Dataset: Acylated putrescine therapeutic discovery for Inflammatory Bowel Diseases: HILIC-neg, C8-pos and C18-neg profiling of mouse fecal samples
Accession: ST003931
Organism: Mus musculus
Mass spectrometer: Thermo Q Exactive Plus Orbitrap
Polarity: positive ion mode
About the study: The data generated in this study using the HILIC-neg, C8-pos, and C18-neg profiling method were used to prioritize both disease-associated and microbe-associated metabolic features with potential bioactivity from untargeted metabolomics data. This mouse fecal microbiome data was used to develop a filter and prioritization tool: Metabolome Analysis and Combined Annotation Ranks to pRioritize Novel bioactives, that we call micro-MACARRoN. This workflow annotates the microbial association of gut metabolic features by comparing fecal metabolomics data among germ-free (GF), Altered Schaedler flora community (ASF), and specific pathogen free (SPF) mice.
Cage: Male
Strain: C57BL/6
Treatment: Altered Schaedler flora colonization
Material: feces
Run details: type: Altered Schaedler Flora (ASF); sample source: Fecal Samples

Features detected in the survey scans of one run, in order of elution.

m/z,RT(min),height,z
438.319,4.05,6.9e5,-
223.063,4.05,5.9e5,-
306.203,4.05,3.9e5,1
297.082,4.05,3.3e5,1
242.284,4.06,4.7e5,1
271.190,4.06,3.4e5,1
406.292,4.06,3.1e5,1
408.308,4.06,8.5e5,1
315.194,4.06,2.9e5,-
647.508,4.07,6.2e5,1
386.326,4.07,5.9e5,-
294.240,4.07,3.2e5,1
507.377,4.07,3.2e5,-
426.321,4.07,3.1e5,-
444.367,4.07,2.7e5,1
332.279,4.07,3.2e5,-
251.200,4.07,2.6e5,-
352.320,4.08,6.3e5,-
344.315,4.08,4.5e5,-
450.357,4.08,9.4e5,1
548.324,4.08,7.3e5,1
376.305,4.08,6.5e5,1
420.331,4.08,5.6e5,1
415.320,4.08,3.3e5,1
702.406,4.08,3.2e5,1
424.341,4.08,2.9e5,1
464.358,4.08,2.7e5,1
293.210,4.09,7.4e5,1
373.766,4.10,7.6e5,2
250.188,4.10,3.1e5,-
275.200,4.10,2.9e5,1
382.279,4.10,9.0e5,2
514.358,4.10,6.2e5,1
404.292,4.10,6.1e5,2
404.336,4.10,2.5e5,-
343.131,4.10,3.3e5,1
536.371,4.10,3.2e5,2
395.779,4.10,2.9e5,-
369.261,4.10,2.4e5,-
426.306,4.11,9.4e5,2
448.318,4.11,9.1e5,2
321.149,4.11,4.1e5,1
298.346,4.11,3.9e5,1
470.332,4.11,8.9e5,2
492.345,4.11,7.8e5,2
748.531,4.11,3.8e5,-
790.551,4.11,3.4e5,-
514.860,4.11,3.2e5,2
393.261,4.11,2.4e5,-
269.247,4.12,3.9e5,1
414.321,4.12,3.5e5,-
350.305,4.12,2.5e5,-
247.169,4.12,2.1e5,-
302.269,4.12,4.1e5,1
222.182,4.12,3.2e5,-
280.263,4.13,3.6e5,-
346.277,4.13,2.2e5,-
256.227,4.13,8.7e5,-
495.307,4.13,2.3e5,1
298.274,4.14,9.2e5,-
324.250,4.14,6.6e5,1
273.185,4.14,6.0e5,1
285.242,4.14,8.4e5,1
271.226,4.15,2.9e5,1
390.297,4.16,8.5e5,1
440.303,4.16,3.2e5,2
369.319,4.16,2.3e5,-
423.358,4.16,2.2e5,1
320.256,4.17,9.0e5,1
368.315,4.17,8.8e5,-
284.294,4.17,7.6e5,-
404.246,4.18,3.2e5,1
307.188,4.19,2.6e5,-
367.331,4.20,2.3e5,1
455.828,4.20,5.4e5,2
459.356,4.20,3.2e5,1
804.567,4.21,1.2e6,1
477.340,4.21,1.1e6,2
499.353,4.21,9.6e5,2
565.392,4.21,3.8e5,2
467.384,4.21,2.8e5,-
402.787,4.21,9.5e5,2
521.366,4.21,8.4e5,2
543.379,4.21,6.9e5,2
455.327,4.22,1.2e6,-
433.314,4.22,9.0e5,2
947.531,4.22,5.4e5,1
422.326,4.22,9.2e5,1
241.216,4.22,3.1e5,1
293.174,4.22,2.1e5,-
326.268,4.22,2.5e5,1
946.527,4.23,8.5e5,-
247.226,4.23,5.1e5,-
510.286,4.23,4.5e5,1
308.279,4.23,3.3e5,1
313.177,4.23,2.3e5,1
273.206,4.24,5.7e5,1
291.252,4.24,3.9e5,-
253.216,4.24,5.0e5,1
400.280,4.24,2.2e5,-
